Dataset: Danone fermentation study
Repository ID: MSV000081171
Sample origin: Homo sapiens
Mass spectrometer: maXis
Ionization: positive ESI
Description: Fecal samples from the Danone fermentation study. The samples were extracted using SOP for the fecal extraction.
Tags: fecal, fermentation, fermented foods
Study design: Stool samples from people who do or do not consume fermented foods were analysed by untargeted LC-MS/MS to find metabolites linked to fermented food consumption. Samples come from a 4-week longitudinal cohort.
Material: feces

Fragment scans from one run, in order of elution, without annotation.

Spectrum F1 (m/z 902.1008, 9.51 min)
87.042(0.097)|175.133(0.025)|
203.126(0.046)|878.594(0.044)|
879.096(0.087)|879.596(0.026)|
899.120(0.363)|899.621(0.395)|
900.127(0.229)|902.101(1.000)

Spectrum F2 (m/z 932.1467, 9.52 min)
175.132(0.032)|505.337(0.051)|
621.425(0.031)|880.610(0.028)|
929.165(0.140)|929.598(0.033)|
929.671(0.210)|930.166(0.127)|
930.645(0.203)|932.148(1.000)

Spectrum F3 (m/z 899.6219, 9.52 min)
87.043(0.746)|99.079(0.168)|
878.596(0.422)|879.089(0.337)|
879.599(0.233)|895.716(0.118)|
896.644(0.225)|897.149(0.183)|
897.654(0.119)|899.620(1.000)

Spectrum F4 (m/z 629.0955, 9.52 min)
87.044(0.047)|117.087(0.073)|
186.120(0.082)|215.145(0.051)|
244.165(0.043)|247.832(0.058)|
625.499(0.496)|626.509(0.306)|
627.507(0.097)|629.097(1.000)

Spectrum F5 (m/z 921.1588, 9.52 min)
99.080(0.178)|117.090(0.591)|
175.131(0.320)|247.932(0.273)|
321.927(0.257)|341.935(0.183)|
565.962(0.293)|677.973(0.500)|
789.989(1.000)|917.115(0.214)

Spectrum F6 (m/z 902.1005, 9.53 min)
87.043(0.147)|203.131(0.022)|
849.569(0.024)|878.593(0.081)|
879.103(0.048)|879.600(0.035)|
899.120(0.296)|899.622(0.330)|
900.131(0.227)|902.103(1.000)

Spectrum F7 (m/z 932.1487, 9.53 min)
175.133(0.036)|621.412(0.021)|
679.465(0.026)|737.506(0.018)|
928.175(0.023)|929.174(0.122)|
929.672(0.139)|930.180(0.044)|
930.644(0.141)|932.147(1.000)

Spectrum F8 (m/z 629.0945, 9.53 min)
99.079(0.054)|117.088(0.058)|
186.123(0.055)|244.167(0.070)|
389.242(0.042)|622.433(0.037)|
625.501(0.488)|626.503(0.423)|
627.509(0.118)|629.097(1.000)

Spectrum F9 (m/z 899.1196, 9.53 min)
87.043(0.396)|203.131(0.085)|
878.596(0.198)|879.102(0.181)|
879.610(0.104)|895.719(0.123)|
896.641(0.093)|896.691(0.099)|
897.143(0.104)|899.120(1.000)

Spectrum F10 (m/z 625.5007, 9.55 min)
81.030(0.057)|115.072(0.040)|
117.089(0.120)|186.124(0.041)|
215.148(0.045)|244.167(0.062)|
247.833(0.047)|267.173(0.051)|
505.332(0.048)|625.503(1.000)

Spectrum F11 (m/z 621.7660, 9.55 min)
117.089(0.306)|175.133(0.201)|
186.124(0.176)|227.200(0.668)|
228.203(0.241)|505.331(0.209)|
573.363(0.283)|618.745(0.189)|
619.368(1.000)|619.422(0.395)

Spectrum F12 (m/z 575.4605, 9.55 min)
227.200(0.063)|319.224(0.158)|
337.095(0.076)|351.228(0.051)|
365.124(0.062)|532.833(0.063)|
573.090(0.054)|573.357(0.252)|
573.445(0.071)|575.460(1.000)

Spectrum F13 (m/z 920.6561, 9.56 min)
117.089(0.747)|175.132(1.000)|
186.125(0.424)|215.144(0.564)|
233.174(0.416)|273.188(0.605)|
302.210(0.494)|331.228(0.491)|
677.972(0.446)|789.988(0.663)

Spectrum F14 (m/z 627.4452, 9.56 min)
99.079(0.041)|117.089(0.060)|
215.145(0.042)|244.166(0.049)|
317.175(0.043)|331.213(0.041)|
389.250(0.040)|447.289(0.041)|
621.422(0.048)|625.502(1.000)

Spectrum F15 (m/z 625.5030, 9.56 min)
117.089(0.110)|175.136(0.064)|
244.164(0.063)|247.832(0.072)|
267.179(0.071)|447.291(0.054)|
505.332(0.055)|545.366(0.056)|
621.411(0.060)|625.502(1.000)

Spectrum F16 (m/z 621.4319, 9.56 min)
117.091(0.389)|175.128(0.312)|
227.198(1.000)|273.185(0.299)|
389.264(0.283)|409.265(0.217)|
447.294(0.224)|619.365(0.719)|
619.417(0.317)|621.425(0.380)

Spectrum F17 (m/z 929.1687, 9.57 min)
117.089(0.108)|175.131(0.105)|
505.333(0.074)|621.418(0.092)|
679.458(0.102)|737.512(0.086)|
795.543(0.082)|926.701(0.097)|
927.192(0.100)|929.168(1.000)

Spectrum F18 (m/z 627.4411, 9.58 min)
81.031(0.045)|117.090(0.068)|
186.123(0.051)|273.186(0.092)|
286.864(0.048)|305.873(0.050)|
389.252(0.078)|505.332(0.047)|
621.415(0.079)|625.501(1.000)

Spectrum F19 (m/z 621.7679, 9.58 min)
81.030(0.442)|101.094(0.328)|
117.089(0.718)|215.142(0.390)|
227.198(1.000)|233.174(0.379)|
247.830(0.488)|267.178(0.358)|
619.371(0.843)|619.440(0.488)

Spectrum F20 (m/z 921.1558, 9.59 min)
101.095(0.364)|117.090(1.000)|
175.132(0.652)|215.146(0.467)|
233.174(0.514)|244.166(0.381)|
273.185(0.361)|302.210(0.440)|
677.976(0.370)|789.984(0.456)

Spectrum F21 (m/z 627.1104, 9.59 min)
81.029(0.089)|117.090(0.097)|
267.176(0.067)|389.249(0.069)|
447.286(0.085)|505.340(0.075)|
621.423(0.065)|625.319(0.072)|
625.394(0.097)|625.502(1.000)

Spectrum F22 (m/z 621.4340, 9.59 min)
117.090(0.609)|186.125(0.368)|
215.146(0.330)|227.199(1.000)|
233.174(0.354)|247.830(0.487)|
267.175(0.391)|389.245(0.501)|
619.363(0.956)|619.438(0.588)

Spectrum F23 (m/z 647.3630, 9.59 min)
227.199(0.094)|337.104(1.000)|
338.112(0.115)|623.902(0.032)|
644.438(0.048)|644.548(0.035)|
645.482(0.032)|647.362(0.722)

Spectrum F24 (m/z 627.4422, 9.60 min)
117.089(0.106)|175.129(0.109)|
215.144(0.086)|247.828(0.079)|
267.178(0.069)|305.876(0.124)|
306.203(0.061)|438.280(0.073)|
621.416(0.063)|625.501(1.000)

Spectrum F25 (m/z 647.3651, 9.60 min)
227.200(0.053)|337.103(1.000)|
338.111(0.131)|359.219(0.039)|
430.163(0.046)|481.247(0.044)|
628.767(0.085)|644.509(0.044)|
645.494(0.059)|647.360(0.685)

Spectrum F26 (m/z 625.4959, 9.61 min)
157.118(0.083)|175.133(0.068)|
186.123(0.072)|247.831(0.089)|
267.178(0.099)|273.185(0.078)|
447.293(0.136)|505.338(0.103)|
563.380(0.106)|625.501(1.000)

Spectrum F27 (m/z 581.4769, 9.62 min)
281.236(0.023)|323.304(0.021)|
338.111(0.022)|578.489(0.021)|
578.531(0.023)|578.673(0.021)|
579.344(0.018)|579.436(0.043)|
579.556(0.019)|581.476(1.000)

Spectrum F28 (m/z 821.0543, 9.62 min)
764.199(0.091)|764.530(0.094)|
764.855(0.130)|797.561(0.092)|
798.050(0.107)|817.631(0.085)|
818.078(0.206)|818.582(0.229)|
819.084(0.124)|821.056(1.000)

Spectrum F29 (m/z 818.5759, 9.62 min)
764.525(0.281)|764.872(0.319)|
814.538(0.658)|815.043(0.506)|
815.556(1.000)|816.065(0.587)|
816.564(0.402)|816.625(0.235)|
817.059(0.238)|818.577(0.477)

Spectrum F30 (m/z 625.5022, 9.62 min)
81.029(0.065)|99.079(0.067)|
247.831(0.099)|267.174(0.069)|
447.294(0.062)|467.317(0.060)|
525.351(0.065)|563.376(0.059)|
621.415(0.084)|625.501(1.000)

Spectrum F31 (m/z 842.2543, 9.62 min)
117.090(0.129)|337.108(0.151)|
467.306(0.107)|525.850(0.105)|
612.408(0.103)|795.556(0.106)|
839.929(0.261)|840.286(0.246)|
840.610(0.216)|842.245(1.000)

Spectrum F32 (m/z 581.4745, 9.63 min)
87.043(0.030)|109.103(0.021)|
365.139(0.030)|411.354(0.021)|
578.493(0.018)|579.351(0.018)|
579.481(0.029)|579.549(0.026)|
579.664(0.017)|581.478(1.000)

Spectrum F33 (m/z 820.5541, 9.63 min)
81.030(0.096)|117.092(0.104)|
157.121(0.129)|764.192(0.116)|
764.526(0.118)|798.050(0.126)|
816.571(0.136)|818.078(0.273)|
818.577(0.329)|820.557(1.000)

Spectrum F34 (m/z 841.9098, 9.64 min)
117.090(0.077)|337.100(0.058)|
679.466(0.088)|737.506(0.058)|
839.270(0.072)|839.596(0.079)|
839.632(0.081)|839.929(0.161)|
840.270(0.231)|841.919(1.000)

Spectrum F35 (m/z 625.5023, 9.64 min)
81.029(0.085)|99.078(0.039)|
117.089(0.094)|244.163(0.039)|
247.832(0.056)|273.183(0.050)|
380.249(0.051)|496.322(0.048)|
563.378(0.057)|625.500(1.000)

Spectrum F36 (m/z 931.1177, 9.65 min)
87.042(0.185)|117.090(0.149)|
447.292(0.093)|563.370(0.079)|
621.414(0.079)|679.458(0.100)|
928.141(0.284)|928.640(0.231)|
929.166(0.613)|931.122(1.000)

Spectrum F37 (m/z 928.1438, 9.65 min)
87.043(0.663)|117.089(0.333)|
505.337(0.259)|621.419(0.423)|
679.460(0.361)|737.502(0.433)|
853.581(0.270)|907.606(0.309)|
924.026(0.271)|928.144(1.000)

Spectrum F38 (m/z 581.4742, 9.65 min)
265.141(0.022)|310.892(0.022)|
353.261(0.026)|371.240(0.036)|
411.359(0.036)|412.362(0.031)|
487.747(0.022)|561.435(0.021)|
579.171(0.022)|581.473(1.000)

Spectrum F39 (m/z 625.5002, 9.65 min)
87.044(0.047)|157.120(0.046)|
186.124(0.066)|215.144(0.051)|
447.286(0.057)|467.305(0.058)|
505.331(0.042)|563.380(0.073)|
621.413(0.056)|625.500(1.000)

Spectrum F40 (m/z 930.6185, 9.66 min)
87.043(0.144)|621.427(0.043)|
737.503(0.063)|907.621(0.100)|
908.122(0.050)|908.619(0.085)|
926.692(0.044)|928.140(0.362)|
928.641(0.323)|930.621(1.000)

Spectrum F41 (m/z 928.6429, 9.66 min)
87.043(0.663)|117.090(0.468)|
563.377(0.504)|621.409(0.446)|
907.616(0.453)|908.119(0.629)|
908.620(0.498)|925.684(0.367)|
926.161(0.453)|928.643(1.000)

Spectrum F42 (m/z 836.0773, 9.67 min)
117.089(0.161)|157.123(0.130)|
175.132(0.125)|438.289(0.120)|
467.304(0.116)|496.328(0.141)|
525.349(0.126)|833.105(0.150)|
833.611(0.168)|836.079(1.000)

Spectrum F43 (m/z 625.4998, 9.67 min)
87.042(0.062)|157.119(0.036)|
248.161(0.032)|267.169(0.040)|
438.278(0.034)|447.296(0.038)|
621.422(0.035)|622.425(0.031)|
623.408(0.032)|625.501(1.000)

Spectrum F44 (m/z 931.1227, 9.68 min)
87.044(0.114)|796.548(0.028)|
907.619(0.068)|908.117(0.077)|
909.124(0.028)|926.682(0.027)|
928.145(0.399)|928.646(0.378)|
929.157(0.367)|931.125(1.000)

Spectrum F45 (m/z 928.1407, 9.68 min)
87.042(0.553)|175.133(0.116)|
203.129(0.142)|621.416(0.106)|
907.616(0.254)|908.115(0.367)|
908.618(0.193)|924.014(0.139)|
925.672(0.187)|928.144(1.000)

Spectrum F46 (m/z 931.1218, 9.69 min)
87.043(0.068)|907.619(0.039)|
908.116(0.055)|908.627(0.022)|
928.143(0.193)|928.571(0.028)|
928.644(0.292)|928.716(0.027)|
929.156(0.253)|931.123(1.000)

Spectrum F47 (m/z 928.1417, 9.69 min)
81.029(0.093)|87.042(0.659)|
99.079(0.111)|203.124(0.110)|
907.621(0.452)|908.117(0.548)|
908.620(0.176)|925.670(0.159)|
926.162(0.118)|928.147(1.000)

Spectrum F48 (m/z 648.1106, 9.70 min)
99.079(0.037)|117.088(0.072)|
175.134(0.062)|215.141(0.049)|
233.173(0.118)|305.870(0.041)|
337.105(0.991)|338.107(0.124)|
646.434(0.105)|648.108(1.000)

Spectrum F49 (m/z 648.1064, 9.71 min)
81.030(0.056)|117.094(0.044)|
175.132(0.037)|233.172(0.080)|
337.105(0.626)|338.111(0.098)|
608.422(0.176)|645.490(0.053)|
646.456(0.069)|648.107(1.000)

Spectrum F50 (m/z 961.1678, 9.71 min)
117.094(0.045)|175.133(0.044)|
957.664(0.092)|957.985(0.043)|
958.182(0.145)|958.326(0.104)|
958.702(0.187)|959.205(0.088)|
959.652(0.251)|961.170(1.000)

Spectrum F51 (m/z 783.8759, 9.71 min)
81.031(0.048)|87.043(0.091)|
117.090(0.063)|496.326(0.070)|
780.535(0.068)|781.200(0.059)|
781.542(0.114)|781.876(0.132)|
782.213(0.167)|783.875(1.000)

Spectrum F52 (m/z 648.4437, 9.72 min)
81.030(0.049)|117.090(0.083)|
175.129(0.043)|233.171(0.045)|
305.870(0.042)|337.104(0.887)|
338.110(0.109)|608.419(0.078)|
646.434(0.047)|648.443(1.000)

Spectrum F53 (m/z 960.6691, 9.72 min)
87.045(0.033)|621.411(0.023)|
853.588(0.026)|957.184(0.030)|
957.682(0.064)|957.990(0.034)|
958.193(0.182)|958.331(0.041)|
958.693(0.170)|960.669(1.000)

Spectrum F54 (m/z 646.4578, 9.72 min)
81.029(0.159)|99.080(0.101)|
117.091(0.199)|186.122(0.138)|
233.171(0.143)|247.832(0.149)|
337.105(1.000)|389.247(0.097)|
608.421(0.292)|609.427(0.117)

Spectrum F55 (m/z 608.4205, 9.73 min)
101.070(0.061)|229.140(0.068)|
324.285(0.082)|372.966(0.061)|
602.432(0.065)|605.388(0.148)|
605.431(0.067)|605.505(0.126)|
606.440(0.102)|608.416(1.000)

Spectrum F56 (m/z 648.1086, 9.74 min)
81.029(0.045)|117.091(0.098)|
186.123(0.060)|267.176(0.058)|
305.871(0.054)|337.104(0.635)|
338.108(0.083)|608.418(0.066)|
646.444(0.041)|648.107(1.000)

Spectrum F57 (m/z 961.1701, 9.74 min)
233.178(0.023)|621.426(0.027)|
957.674(0.045)|958.005(0.045)|
958.184(0.106)|958.354(0.022)|
958.687(0.155)|959.197(0.137)|
959.657(0.185)|961.168(1.000)

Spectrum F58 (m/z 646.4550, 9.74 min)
99.078(0.159)|117.091(0.378)|
175.137(0.194)|186.122(0.148)|
215.142(0.141)|233.173(0.141)|
337.104(1.000)|447.285(0.140)|
608.416(0.152)|643.462(0.132)

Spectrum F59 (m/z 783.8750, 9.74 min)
87.042(0.056)|117.090(0.046)|
233.170(0.061)|467.312(0.047)|
776.555(0.055)|781.202(0.101)|
781.541(0.078)|781.885(0.179)|
782.220(0.165)|783.873(1.000)

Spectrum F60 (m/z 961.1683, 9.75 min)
87.044(0.018)|621.418(0.022)|
679.459(0.023)|957.197(0.025)|
957.678(0.020)|958.190(0.182)|
958.688(0.164)|959.196(0.113)|
959.658(0.139)|961.168(1.000)
